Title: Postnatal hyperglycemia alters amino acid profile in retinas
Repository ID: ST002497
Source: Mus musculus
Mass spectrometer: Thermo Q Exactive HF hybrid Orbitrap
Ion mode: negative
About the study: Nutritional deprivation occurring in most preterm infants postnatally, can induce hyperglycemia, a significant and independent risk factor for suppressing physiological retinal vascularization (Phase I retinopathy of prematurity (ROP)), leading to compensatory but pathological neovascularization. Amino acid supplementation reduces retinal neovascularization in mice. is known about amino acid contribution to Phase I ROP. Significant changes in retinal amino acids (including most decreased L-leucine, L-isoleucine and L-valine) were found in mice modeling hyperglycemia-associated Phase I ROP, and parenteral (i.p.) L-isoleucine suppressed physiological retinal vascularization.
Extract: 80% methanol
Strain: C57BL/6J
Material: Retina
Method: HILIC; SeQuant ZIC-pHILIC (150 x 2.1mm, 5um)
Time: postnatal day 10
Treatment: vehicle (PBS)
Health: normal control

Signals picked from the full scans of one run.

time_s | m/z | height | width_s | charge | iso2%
9 | 138.0184 | 3.5e4 | 8 | - | -
9 | 189.0295 | 3.3e4 | 6 | - | -
9 | 161.0344 | 3.1e4 | 10 | - | -
9 | 239.0589 | 3.1e4 | 14 | - | -
9 | 169.1223 | 2.8e4 | 8 | - | -
9 | 205.1587 | 2.8e4 | 8 | - | -
9 | 139.0388 | 2.8e4 | 11 | - | -
9 | 272.9213 | 2.7e4 | 16 | - | -
9 | 118.0285 | 2.7e4 | 6 | - | -
9 | 200.1727 | 2.5e4 | 6 | - | -
9 | 231.0053 | 2.5e4 | 8 | - | -
9 | 108.0441 | 2.1e4 | 12 | - | -
9 | 133.0646 | 1.6e4 | 8 | - | -
9 | 94.9626 | 1.5e4 | 17 | - | -
9 | 153.0909 | 1.4e4 | 9 | - | -
9 | 109.0283 | 1.3e4 | 8 | - | -
9 | 234.1574 | 1.2e4 | 6 | - | -
10 | 162.0185 | 9.2e4 | 9 | - | -
10 | 147.0187 | 4.2e4 | 9 | - | -
10 | 118.9169 | 3.1e4 | 8 | - | -
10 | 93.0165 | 3.0e4 | 8 | - | -
10 | 235.1696 | 2.3e4 | 40 | - | -
10 | 123.0074 | 2.2e4 | 9 | - | -
10 | 156.0653 | 2.0e4 | 9 | - | -
10 | 125.0595 | 1.5e4 | 16 | - | -
10 | 137.0596 | 1.2e4 | 8 | - | -
14 | 194.9048 | 5.2e4 | 18 | - | -
14 | 117.9274 | 2.1e4 | 17 | - | -
14 | 91.0050 | 1.9e4 | 17 | - | -
17 | 166.9562 | 1.0e5 | 135 | - | -
17 | 93.0177 | 4.1e4 | 125 | - | -
17 | 94.9960 | 1.5e4 | 36 | - | -
20 | 112.0292 | 1.6e4 | 33 | - | -
21 | 294.9030 | 7.1e4 | 129 | - | -
21 | 132.0289 | 2.2e4 | 12 | - | -
21 | 115.0136 | 1.1e4 | 10 | - | -
23 | 377.9825 | 1.2e4 | 23 | - | -
33 | 104.0242 | 6.3e4 | 32 | - | -
33 | 137.0456 | 6.2e4 | 103 | - | -
33 | 205.0721 | 3.9e4 | 30 | - | -
33 | 149.0820 | 3.6e4 | 101 | - | -
33 | 231.0991 | 3.3e4 | 86 | - | -
33 | 149.0537 | 3.2e4 | 72 | - | -
33 | 94.0035 | 2.8e4 | 23 | - | -
33 | 151.0694 | 2.6e4 | 91 | - | -
33 | 158.0541 | 2.6e4 | 105 | - | -
33 | 131.0431 | 2.5e4 | 24 | - | -
33 | 270.1104 | 2.5e4 | 71 | - | -
33 | 79.0289 | 2.5e4 | 28 | - | -
33 | 218.0674 | 2.3e4 | 57 | - | -
33 | 173.0569 | 2.3e4 | 11 | - | -
33 | 96.0443 | 2.1e4 | 31 | - | -
33 | 185.0570 | 2.1e4 | 19 | - | -
33 | 188.0818 | 2.0e4 | 16 | - | -
33 | 203.0676 | 1.8e4 | 27 | - | -
33 | 174.0854 | 1.8e4 | 87 | - | -
33 | 123.0381 | 1.7e4 | 27 | - | -
33 | 195.0666 | 1.6e4 | 14 | - | -
33 | 281.1151 | 1.6e4 | 7 | - | -
33 | 206.1037 | 1.5e4 | 103 | - | -
33 | 222.8474 | 1.5e4 | 22 | - | -
33 | 141.9225 | 1.4e4 | 90 | - | -
33 | 185.0650 | 1.4e4 | 10 | - | -
33 | 293.1265 | 1.3e4 | 16 | - | -
33 | 199.0978 | 1.2e4 | 16 | - | -
33 | 145.0587 | 1.2e4 | 12 | - | -
33 | 109.0188 | 1.2e4 | 124 | - | -
33 | 205.0833 | 1.2e4 | 7 | - | -
35 | 203.0929 | 6.9e4 | 148 | - | -
35 | 176.0566 | 5.3e4 | 65 | - | -
35 | 134.0585 | 4.1e4 | 31 | - | -
35 | 160.0697 | 2.7e4 | 90 | - | -
35 | 153.0405 | 1.6e4 | 33 | - | -
35 | 125.0537 | 1.2e4 | 16 | - | -
35 | 119.0476 | 1.2e4 | 125 | - | -
36 | 106.0597 | 9.9e4 | 8 | - | -
36 | 164.0647 | 4.1e4 | 153 | - | -
36 | 147.0300 | 3.2e4 | 34 | - | -
36 | 123.0299 | 2.6e4 | 24 | - | -
36 | 148.0697 | 1.8e4 | 105 | - | -
36 | 294.1105 | 1.7e4 | 39 | - | -
36 | 83.0375 | 1.2e4 | 122 | - | -
36 | 221.1035 | 1.2e4 | 47 | - | -
36 | 208.0618 | 1.2e4 | 7 | - | -
36 | 186.0661 | 1.2e4 | 23 | - | -
37 | 107.0548 | 3.3e4 | 12 | - | -
37 | 139.0613 | 3.2e4 | 113 | - | -
37 | 168.0767 | 2.9e4 | 67 | - | -
37 | 92.0323 | 2.5e4 | 140 | - | -
40 | 107.0149 | 3.2e4 | 20 | - | -
42 | 143.0351 | 3.7e4 | 19 | - | -
42 | 165.0406 | 1.5e4 | 51 | - | -
43 | 106.0592 | 7.5e4 | 29 | - | -
43 | 192.0880 | 3.1e4 | 99 | - | -
43 | 219.0879 | 2.3e4 | 18 | - | -
43 | 93.0446 | 2.1e4 | 37 | - | -
43 | 139.0694 | 1.7e4 | 124 | - | -
43 | 241.1200 | 1.6e4 | 95 | - | -
43 | 132.0302 | 1.6e4 | 34 | - | -
43 | 249.0887 | 1.5e4 | 26 | - | -
